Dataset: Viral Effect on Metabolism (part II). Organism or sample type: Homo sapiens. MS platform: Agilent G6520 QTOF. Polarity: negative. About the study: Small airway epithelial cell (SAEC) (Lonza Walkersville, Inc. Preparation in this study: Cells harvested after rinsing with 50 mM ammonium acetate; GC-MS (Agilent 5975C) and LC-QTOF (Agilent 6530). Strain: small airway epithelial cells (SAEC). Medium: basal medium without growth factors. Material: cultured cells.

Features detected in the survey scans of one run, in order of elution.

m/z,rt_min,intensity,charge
344.989,32.77,1.3e3,-
194.057,32.79,1.1e3,-
288.907,32.81,1.1e3,-
209.069,32.84,3.7e3,-
255.027,32.92,2.3e3,-
248.052,32.92,1.6e3,-
186.974,32.92,1.1e3,-
232.998,32.94,1.3e3,-
263.100,32.94,9.9e2,-
480.966,32.97,1.2e3,-
230.989,32.99,2.7e3,-
196.995,32.99,1.1e3,-
605.997,33.02,1.0e3,-
248.048,33.04,1.7e3,-
194.986,33.09,1.0e3,-
271.017,33.14,1.3e3,-
307.013,33.16,1.7e3,-
351.094,33.16,1.6e3,-
210.926,33.19,1.5e3,-
318.148,33.22,1.1e3,-
196.997,33.22,1.0e3,-
330.982,33.24,2.6e3,-
183.007,33.24,1.1e3,-
116.071,33.26,1.5e3,-
432.265,33.29,1.0e3,-
341.029,33.31,1.8e3,-
480.968,33.34,1.2e3,-
365.264,33.34,1.1e3,-
271.018,33.36,1.3e3,-
263.102,33.36,1.0e3,-
448.263,33.36,1.0e3,-
271.021,33.37,1.3e3,-
165.023,33.41,1.2e3,-
388.817,33.41,1.0e3,-
291.101,33.42,1.3e3,-
352.035,33.42,1.0e3,-
248.048,33.44,1.8e3,-
307.011,33.46,1.8e3,-
345.091,33.46,1.2e3,-
345.087,33.47,1.4e3,-
